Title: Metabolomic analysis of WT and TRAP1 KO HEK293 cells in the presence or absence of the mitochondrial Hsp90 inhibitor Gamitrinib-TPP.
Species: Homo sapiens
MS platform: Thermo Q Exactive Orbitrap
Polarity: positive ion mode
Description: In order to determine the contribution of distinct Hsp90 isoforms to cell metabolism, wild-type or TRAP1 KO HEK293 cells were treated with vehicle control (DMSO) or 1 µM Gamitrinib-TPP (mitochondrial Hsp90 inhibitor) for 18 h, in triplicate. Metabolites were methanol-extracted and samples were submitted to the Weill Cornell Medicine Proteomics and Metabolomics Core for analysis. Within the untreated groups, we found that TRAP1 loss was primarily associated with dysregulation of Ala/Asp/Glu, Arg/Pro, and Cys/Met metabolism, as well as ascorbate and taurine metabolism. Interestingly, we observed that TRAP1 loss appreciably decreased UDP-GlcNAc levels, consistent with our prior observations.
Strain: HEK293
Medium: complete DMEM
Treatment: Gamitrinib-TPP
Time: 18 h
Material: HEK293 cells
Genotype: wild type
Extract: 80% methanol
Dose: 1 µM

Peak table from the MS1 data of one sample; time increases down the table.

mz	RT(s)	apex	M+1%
181.015	11	3.1e4	-
152.071	22	3.5e4	-
117.115	26	1.5e4	-
152.071	36	3.4e4	-
152.071	55	3.3e4	-
89.115	60	2.3e4	-
152.071	67	3.6e4	-
242.223	68	5.3e4	-
114.128	75	3.7e4	-
175.123	75	1.5e4	-
160.901	78	1.5e4	-
647.459	87	2.5e4	50
354.337	90	2.0e4	-
352.321	95	1.9e4	-
127.073	100	2.4e5	-
112.062	100	1.4e5	-
151.073	100	2.7e4	-
134.071	100	1.5e4	-
142.072	100	1.4e4	-
85.051	102	1.6e4	-
161.107	103	1.5e4	-
222.005	106	1.7e4	-
206.028	106	1.4e4	-
115.123	112	3.0e4	-
638.337	115	4.2e4	37
548.301	115	2.2e4	-
680.480	116	2.2e5	47
663.453	116	1.5e5	49
75.100	116	2.7e4	-
758.222	116	2.4e4	50
149.082	116	1.6e4	-
146.165	116	1.6e4	-
654.332	118	6.3e4	29
101.095	118	2.9e4	-
644.422	119	1.1e5	37
103.075	119	9.2e4	-
199.181	119	8.5e4	-
614.411	119	6.8e4	41
658.437	119	5.6e4	-
143.118	119	3.9e4	-
420.332	119	3.2e4	-
79.990	119	3.1e4	-
674.432	119	2.6e4	-
399.250	119	2.1e4	-
586.380	120	2.6e5	30
556.369	120	2.2e5	27
600.395	120	1.8e5	32
572.364	120	1.5e5	28
472.348	120	1.5e5	28
512.343	120	1.0e5	23
414.306	120	9.8e4	-
630.406	120	9.5e4	35
452.322	120	8.5e4	-
450.379	120	7.7e4	-
119.085	120	6.1e4	-
343.212	120	6.0e4	-
427.303	120	4.9e4	-
616.391	120	4.5e4	-
688.447	120	4.4e4	-
836.615	120	4.3e4	52
570.384	120	3.9e4	-
152.071	120	3.8e4	-
428.322	120	3.8e4	-
752.558	120	3.8e4	-
556.442	120	3.5e4	-
576.410	120	3.2e4	-
702.463	120	2.8e4	-
570.458	120	2.6e4	-
620.437	120	2.6e4	-
688.609	120	2.5e4	-
410.275	120	2.3e4	-
89.059	120	1.8e4	-
614.484	120	1.7e4	-
396.259	121	2.6e5	15
784.585	121	2.3e5	55
808.585	121	2.2e5	57
454.301	121	1.7e5	28
375.214	121	1.7e5	21
810.599	121	1.1e5	41
756.554	121	1.1e5	57
806.569	121	1.1e5	56
175.133	121	9.5e4	-
514.322	121	9.2e4	26
744.553	121	8.2e4	50
455.334	121	6.4e4	-
88.569	121	6.3e4	-
794.604	121	6.1e4	60
766.536	121	5.9e4	69
750.542	121	3.7e4	51
716.558	121	3.1e4	-
770.567	121	2.9e4	-
438.379	121	2.7e4	-
468.390	121	2.5e4	-
794.568	121	2.5e4	-
600.468	121	2.4e4	-
526.431	121	2.4e4	-
188.176	121	2.0e4	-
730.538	123	1.9e5	51
780.553	123	1.2e5	47
746.568	123	1.2e5	48
310.259	123	9.6e4	-
398.311	123	8.4e4	-
768.589	123	8.2e4	56
754.536	123	6.9e4	55
772.585	123	6.4e4	58
337.258	123	5.5e4	-
792.590	123	5.1e4	66
832.584	123	5.1e4	64
768.552	123	5.0e4	-
410.348	123	4.9e4	-
422.348	123	4.3e4	-
568.263	123	4.2e4	-
395.311	123	4.1e4	-
740.522	123	3.7e4	-
752.518	123	3.6e4	-
804.552	123	3.5e4	-
518.276	123	3.3e4	-
834.599	123	3.3e4	-
482.405	123	3.0e4	-
558.349	123	2.9e4	-
488.359	123	2.7e4	-
532.385	123	2.7e4	-
81.393	123	2.6e4	-
321.191	123	2.6e4	-
409.175	123	2.5e4	-
394.353	123	2.5e4	-
84.284	123	2.3e4	-
190.107	123	2.2e4	-
424.363	123	2.2e4	-
473.265	124	2.7e5	25
404.207	124	1.8e5	22
281.138	124	1.5e5	20
704.523	124	1.3e5	51
368.228	124	1.2e5	-
387.180	124	1.2e5	28
280.175	124	1.2e5	-
706.537	124	9.5e4	41
404.220	124	8.3e4	-
352.233	124	8.3e4	-
718.538	124	7.7e4	47
135.080	124	6.4e4	-
746.605	124	5.6e4	46
718.574	124	5.4e4	37
488.301	124	5.2e4	-
744.589	124	5.0e4	-
766.572	124	5.0e4	47
460.269	124	5.0e4	-
563.308	124	4.8e4	-
904.591	124	4.8e4	66
724.527	124	4.6e4	46
354.249	124	4.3e4	-
187.097	124	4.3e4	-
458.234	124	3.8e4	-
405.224	124	3.7e4	-
441.208	124	3.3e4	-
774.599	124	3.3e4	-
322.223	124	3.2e4	-
412.254	124	3.2e4	-
720.552	124	2.9e4	-
397.201	124	2.5e4	-
474.285	124	2.5e4	-
716.522	124	2.3e4	-
502.280	124	2.2e4	-
838.558	124	1.9e4	-
324.202	125	2.6e5	13
387.193	125	1.6e5	26
294.191	125	6.6e4	-
263.149	125	5.7e4	-
370.280	125	4.5e4	-
256.191	125	4.0e4	-
678.507	125	3.4e4	-
446.253	125	2.6e4	-
133.063	125	2.3e4	-
389.251	125	2.1e4	-
776.580	125	2.0e4	-
409.162	125	2.0e4	-
266.173	125	1.9e4	-
307.175	125	1.9e4	-
512.416	125	1.7e4	-
284.186	126	1.4e5	-
769.557	126	2.4e4	-
129.055	126	2.1e4	-
788.544	126	2.0e4	-
80.037	126	1.9e4	-
902.574	126	1.9e4	-
537.166	126	1.8e4	-
647.459	126	1.7e4	-
165.091	128	3.6e4	-
123.081	128	3.4e4	-
211.144	128	2.1e4	-
244.119	128	2.1e4	-
294.227	128	2.0e4	-
216.161	128	2.0e4	-
380.337	128	2.0e4	-
352.321	128	1.7e4	-
137.096	128	1.7e4	-
168.077	128	1.5e4	-
316.212	129	1.6e5	16
326.254	129	4.2e4	-
87.055	129	2.3e4	-
157.086	129	2.1e4	-
207.018	129	2.0e4	-
313.212	129	1.9e4	-
338.342	129	1.9e4	-
192.138	129	1.6e4	-
195.138	129	1.6e4	-
157.122	129	1.4e4	-
298.222	130	1.6e5	17
703.575	130	1.0e5	41
312.238	130	4.8e4	-
252.159	130	2.6e4	-
155.107	130	1.7e4	-
295.211	130	1.6e4	-
701.559	131	3.7e4	-
356.265	131	3.6e4	-
342.249	131	2.8e4	-
309.227	133	3.5e4	-
279.093	133	2.9e4	-
268.212	133	2.7e4	-
167.107	133	1.7e4	-
251.185	134	8.1e4	-
254.196	134	6.7e4	-
84.057	134	3.0e4	-
139.112	134	2.6e4	-
250.178	134	2.3e4	-
225.196	134	2.1e4	-
208.108	134	2.0e4	-
99.048	134	1.8e4	-
237.170	135	1.2e5	-
207.159	135	3.5e4	-
178.036	135	2.8e4	-
281.196	135	2.4e4	-
238.120	135	2.3e4	-
181.122	135	1.9e4	-
224.186	135	1.6e4	-
238.144	136	2.0e4	-
98.938	138	6.1e4	-
223.154	138	6.0e4	-
240.181	138	5.0e4	-
99.049	138	3.4e4	-
284.207	138	3.0e4	-
273.091	138	3.0e4	-
98.936	138	2.7e4	-
273.168	138	1.7e4	-
210.170	138	1.7e4	-
290.160	138	1.6e4	-
628.383	140	4.8e4	70
672.409	140	4.1e4	92
650.897	140	3.7e4	42
608.385	140	3.5e4	-
606.871	140	3.1e4	-
648.380	140	2.9e4	-
260.168	140	2.9e4	-
716.435	140	2.7e4	63
738.448	140	2.3e4	-
179.064	140	2.1e4	-
692.407	140	1.8e4	-
304.285	140	1.8e4	-
258.279	140	1.5e4	-
246.152	142	7.1e4	-
564.359	142	6.2e4	26
179.128	142	5.6e4	-
170.129	142	4.2e4	-
604.354	142	3.7e4	-
694.422	142	3.1e4	78
652.412	142	2.5e4	-
128.045	142	2.4e4	-
496.304	142	1.9e4	-
129.041	142	1.8e4	-
584.357	143	4.8e4	72
540.331	143	3.5e4	52
196.154	143	3.1e4	-
152.107	144	1.8e5	10
922.477	144	1.5e5	60
476.307	144	9.9e4	26
520.333	144	7.3e4	28
650.396	144	5.2e4	-
606.370	144	5.0e4	-
562.344	144	4.3e4	55
560.328	144	3.0e4	-
196.133	144	2.9e4	-
134.096	144	2.5e4	-
193.144	146	3.9e4	-
522.356	146	2.8e4	-
434.339	146	2.5e4	-
518.819	146	1.5e4	-
432.280	147	1.4e5	19
516.302	147	2.3e4	-
290.142	147	2.1e4	-
308.207	147	1.7e4	-
924.483	148	2.6e4	-
232.137	148	2.1e4	-
472.275	148	2.1e4	-
230.248	150	9.5e4	17
518.318	150	2.7e4	-
906.445	150	1.8e4	-
388.254	151	1.5e5	18
496.340	152	4.6e4	35
412.254	152	1.6e4	-
270.191	152	1.6e4	-
344.228	154	1.8e5	14
121.974	154	2.1e4	-
327.201	154	2.1e4	-
153.077	154	1.6e4	-
368.228	155	4.1e4	-
265.129	156	1.8e4	-
370.295	156	1.6e4	-
283.175	158	5.1e4	-
218.121	158	1.9e4	-
300.202	159	1.6e5	12
196.097	159	1.8e4	-
272.131	160	1.3e5	18
324.202	160	5.4e4	-
186.113	160	4.0e4	-
239.149	163	2.2e5	13
343.295	163	2.7e4	-
261.131	163	2.6e4	-
256.175	164	1.8e5	11
246.243	164	1.5e4	-
331.205	166	2.9e4	-
114.087	166	2.7e4	-
344.280	166	2.0e4	-
174.149	167	2.4e4	-
455.254	167	2.0e4	-
144.048	168	1.4e5	7
235.098	168	2.1e4	-
204.105	170	5.4e4	-
142.061	170	2.1e4	-
96.081	170	2.0e4	-
265.112	171	5.8e4	-
310.186	171	3.0e4	-
115.088	171	2.5e4	-
517.331	171	2.0e4	-
233.078	171	1.8e4	-
212.149	172	1.5e5	10
217.105	172	1.2e5	7
114.096	172	3.6e4	-
252.123	174	6.4e4	15
239.079	174	2.2e4	-
198.053	175	2.4e5	7
244.035	175	4.8e4	-
203.008	175	2.5e4	-
172.097	176	4.2e4	-
353.048	178	2.7e4	-
150.055	178	1.9e4	-
182.081	179	1.8e4	-
361.171	180	4.9e4	24
281.107	180	1.5e4	-
279.170	182	3.2e4	-
249.134	182	2.7e4	-
266.160	182	2.0e4	-
316.248	182	1.9e4	-
134.081	183	5.3e4	-
353.122	183	4.8e4	27
218.139	184	2.4e5	11
226.180	184	1.1e5	-
266.173	184	8.2e4	-
311.152	184	2.6e4	-
314.232	184	1.7e4	-
168.123	186	2.6e5	-
173.078	186	2.5e5	-
244.191	186	2.0e5	-
225.135	186	1.0e5	-
190.090	186	9.3e4	-
245.186	186	5.8e4	-
169.134	186	4.9e4	-
236.095	186	3.8e4	-
133.086	186	2.7e4	-
268.142	186	1.7e4	-
288.217	187	7.3e4	-
224.128	187	1.5e4	-
125.084	188	4.3e4	-
153.063	188	2.8e4	-
230.175	188	2.6e4	-
450.321	188	2.0e4	-
212.165	188	1.8e4	-
124.082	188	1.7e4	-
124.092	188	1.7e4	-
199.991	190	1.0e5	-
158.964	190	6.3e4	-
147.053	191	2.9e4	-
174.938	191	2.0e4	-
241.017	192	2.7e4	-
464.181	194	1.4e5	30
100.112	195	8.3e4	-
274.201	195	1.6e4	-
181.108	199	4.1e4	-
141.091	199	1.8e4	-
216.061	201	3.4e4	-
215.027	201	1.6e4	-
120.048	204	4.5e4	-
175.034	207	9.5e4	9
191.008	208	2.1e4	-
114.095	209	1.5e4	-
104.107	211	2.0e4	-
204.123	212	5.1e4	-
146.060	212	1.7e4	-
176.074	212	1.6e4	-
207.081	217	1.7e4	-
124.052	217	1.6e4	-
